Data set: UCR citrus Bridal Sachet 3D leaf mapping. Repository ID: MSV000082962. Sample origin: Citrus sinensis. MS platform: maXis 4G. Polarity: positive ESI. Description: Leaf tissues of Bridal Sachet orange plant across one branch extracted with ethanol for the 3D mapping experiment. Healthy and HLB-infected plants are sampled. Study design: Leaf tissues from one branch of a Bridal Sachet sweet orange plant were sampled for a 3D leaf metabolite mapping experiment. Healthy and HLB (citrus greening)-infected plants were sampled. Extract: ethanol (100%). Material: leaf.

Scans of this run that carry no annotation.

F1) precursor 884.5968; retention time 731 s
very strong (50-100%): 884.5868. strong (20-50%): 133.0844 147.0766 233.1929 713.4431. medium (5-20%): 87.0391 89.0538 99.0753 115.0508 121.0643 177.1147 184.8851 213.0991 215.0585 219.1323 231.1709 259.2081 275.1515 275.2514 277.2086 290.0810 290.1839 310.7858 318.9583 458.9707 525.2859 541.3598 551.3030 557.3051 645.8901 681.2697 714.4345 715.4542 842.5587 867.5676 880.3776.

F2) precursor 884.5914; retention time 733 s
very strong (50-100%): 884.5901. strong (20-50%): 233.1866 713.4388. medium (5-20%): 133.0805 146.0952 234.1913 277.2233 278.2181 435.2274 647.4617 714.4422 715.4709 754.6396 786.3666 867.5320 882.5804. weak (0-5%): 87.0384 89.0355 121.0571 177.1086 219.1847 255.1537 259.2046 265.1613 277.1945 304.2380 315.2076 353.2125 397.2292 480.2587 501.8916 544.3101 655.3578 706.5344 712.9927 868.5629.

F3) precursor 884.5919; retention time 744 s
very strong (50-100%): 884.5917. strong (20-50%): 89.0543 713.4403. medium (5-20%): 87.0392 121.0579 133.0845 145.0497 147.0795 162.9916 177.1078 184.8862 233.1914 277.2164 289.0990 487.8701 625.3914 714.4587 717.4599 867.5612. weak (0-5%): 129.0644 134.1106 171.0610 219.1212 231.1785 255.1506 275.2295 287.1400 340.9589 405.2586 435.2381 519.3901 562.3284 574.8218 728.4669 759.4939 869.5779.

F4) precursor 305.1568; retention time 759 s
very strong (50-100%): 305.1585. medium (5-20%): 124.0846 167.9919 236.9784 303.1472.

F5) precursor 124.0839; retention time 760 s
very strong (50-100%): 124.0841. medium (5-20%): 83.0567.

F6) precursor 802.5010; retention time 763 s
very strong (50-100%): 802.4998. medium (5-20%): 479.2581 798.5488 799.5496. weak (0-5%): 89.0555 133.0841 134.0885 143.0296 165.0919 199.0930 199.1169 202.0835 215.0847 215.1174 216.1024 233.1826 236.2049 259.1248 271.1461 283.1735 290.1247 294.9369 301.1838 331.1728 353.1072 359.0520 408.2769 421.2101 463.2549 551.3167 669.4140 729.4099 736.5178 795.1513 799.4760 799.7712.

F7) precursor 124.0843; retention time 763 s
very strong (50-100%): 124.0846. medium (5-20%): 123.0895 123.9606 124.1103.

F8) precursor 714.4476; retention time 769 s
very strong (50-100%): 714.4482. weak (0-5%): 171.0622 199.0925 227.1223 232.0924 243.1135 244.1297 287.1471 419.2271 435.2217 463.2499 479.2524 641.3438 710.5002 711.5075.

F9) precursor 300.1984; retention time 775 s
very strong (50-100%): 283.1732. strong (20-50%): 133.0819 184.8849. medium (5-20%): 87.0398 89.0470 89.0643 91.0833 162.9042 163.9038 177.1197 254.0992 263.1435 263.9024 284.1902 284.9142 295.1183 298.1818. weak (0-5%): 161.0235 221.1385.

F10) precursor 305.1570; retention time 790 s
very strong (50-100%): 305.1546. medium (5-20%): 90.9704 107.9633 280.9773. weak (0-5%): 289.1487 303.1081 303.1426 303.2286.

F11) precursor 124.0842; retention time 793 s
very strong (50-100%): 124.0822. medium (5-20%): 84.0596.

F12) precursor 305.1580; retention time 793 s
very strong (50-100%): 305.1574. medium (5-20%): 303.1493. weak (0-5%): 80.9452 152.9483.

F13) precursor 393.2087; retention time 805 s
very strong (50-100%): 393.2137. medium (5-20%): 158.9603 184.8836 223.8768 226.9550. weak (0-5%): 159.0223 287.8071 377.3046.

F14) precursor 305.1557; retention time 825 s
very strong (50-100%): 305.1564. medium (5-20%): 150.9972 303.1377. weak (0-5%): 267.8891.

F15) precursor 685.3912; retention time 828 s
very strong (50-100%): 685.3978. strong (20-50%): 283.2634. medium (5-20%): 284.2668 682.5109 682.5685 683.3995. weak (0-5%): 89.0553 116.0739 134.9953 145.0795 158.9618 186.1245 187.0567 209.1178 233.1885 277.2159 282.0397 284.3035 286.2693 307.2274 327.3034 347.9786 358.8164 392.7462 427.3127 433.2170 489.7732 522.3088 553.4068 559.4137 581.3633 601.0336 625.4078 626.3903 683.3546 683.5792.

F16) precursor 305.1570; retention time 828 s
very strong (50-100%): 305.1586. strong (20-50%): 303.1411. medium (5-20%): 265.7784. weak (0-5%): 140.8987 212.2428 249.1200 303.1002.

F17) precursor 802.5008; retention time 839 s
very strong (50-100%): 802.5012. medium (5-20%): 551.3042 669.4192 670.4301 798.5443. weak (0-5%): 89.0528 117.0846 122.0665 158.9598 171.0585 175.1291 185.0813 199.0939 227.1284 243.1241 260.1263 262.1012 287.1510 293.1998 311.2977 331.2130 376.2027 435.2301 450.2307 463.2441 552.2975 567.2980 689.3725 715.4590 729.3155 729.4029 781.5150 799.2504 799.4429 799.5474 800.4615.

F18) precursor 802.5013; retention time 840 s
very strong (50-100%): 802.5016. medium (5-20%): 375.2008 551.3058 669.4180 798.5461. weak (0-5%): 89.0535 127.0339 131.0626 171.0590 177.1072 199.0928 210.1409 215.0840 234.1992 243.1253 247.1162 271.1526 278.2180 287.1493 303.1407 328.7682 331.1728 362.2660 435.2177 463.2439 523.2742 551.2708 567.3010 626.3853 670.3842 670.4370 729.4006 743.3883 799.4821 799.5433 800.6051.

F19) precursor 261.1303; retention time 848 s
very strong (50-100%): 261.1269. medium (5-20%): 90.9719 217.0453 219.0825.

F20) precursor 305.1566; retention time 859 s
very strong (50-100%): 305.1582. medium (5-20%): 303.1424. weak (0-5%): 113.0339.

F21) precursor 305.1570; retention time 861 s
very strong (50-100%): 305.1561. medium (5-20%): 82.9411 303.1446. weak (0-5%): 233.0728.

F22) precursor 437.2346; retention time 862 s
very strong (50-100%): 437.2378. strong (20-50%): 434.7574. medium (5-20%): 158.9633 184.1035 217.0899 434.8445 435.2133 435.2720. weak (0-5%): 98.9135 184.8867 230.9648 434.2553 435.3131.

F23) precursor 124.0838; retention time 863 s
very strong (50-100%): 123.9611 124.0834. medium (5-20%): 123.0770 123.0961.

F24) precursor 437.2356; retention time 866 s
very strong (50-100%): 437.2365. medium (5-20%): 85.9939 184.8843 224.0766 263.9517 320.8632 371.1721 377.0864 434.7542 435.1845 435.2697. weak (0-5%): 129.0529 162.9943 218.9136 252.8751 435.2263.

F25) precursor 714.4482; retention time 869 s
very strong (50-100%): 714.4479. weak (0-5%): 139.0717 171.0624 199.0904 215.0873 259.1181 271.1518 287.1451 303.1399 375.2060 391.1895 435.2177 463.2357 463.2559 479.2410 641.3430 693.4658 710.4902 711.4966.

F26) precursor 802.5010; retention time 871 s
very strong (50-100%): 802.4987. medium (5-20%): 226.9511 551.3041 669.4158 798.5488. weak (0-5%): 133.0822 155.0652 171.0619 185.0726 199.0912 200.1000 215.0904 216.0916 217.0736 227.1288 234.1923 246.1037 271.1564 277.2175 278.2214 287.1398 311.3114 331.1684 364.1702 375.1983 381.8652 419.2321 435.2267 438.7711 545.8935 612.9077 670.4257 757.4588 781.5221 799.5450 799.9438.

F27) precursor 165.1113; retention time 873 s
very strong (50-100%): 165.1127. strong (20-50%): 148.0917. medium (5-20%): 107.0556 137.0540 149.0891. weak (0-5%): 108.8704 124.0801.

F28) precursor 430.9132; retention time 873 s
very strong (50-100%): 226.9504. strong (20-50%): 133.0829 158.9607. medium (5-20%): 87.0386 89.0482 90.9735 121.0636 123.0709 131.0769 148.9512 184.8845 226.8280 259.1020 294.9389 361.2315 367.6927 419.2029 428.7314 429.2539. weak (0-5%): 107.0896 170.9593 177.1086 210.1169 272.1639 280.3001 282.2069 296.9517 316.1858 332.1685 363.9255 374.1322 384.9124 413.1874 415.2494 420.7946 424.1140.

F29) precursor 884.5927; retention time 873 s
very strong (50-100%): 884.5932. strong (20-50%): 233.1902 277.2176. medium (5-20%): 87.0396 89.0549 95.0521 133.0838 195.1237 226.9527 278.2196 321.2427 397.2345 542.4355 867.5450 868.5767. weak (0-5%): 90.9742 117.0849 121.0610 134.0892 177.1078 185.0253 209.1152 211.1454 217.1677 218.9184 234.1908 275.2070 303.1422 344.8696 420.8864 608.8723 677.7502 802.5080 817.4419 880.2661 882.5535.

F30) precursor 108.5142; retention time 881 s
very strong (50-100%): 87.0002 96.0062 97.0092. strong (20-50%): 77.9952. medium (5-20%): 105.0082 106.0119.
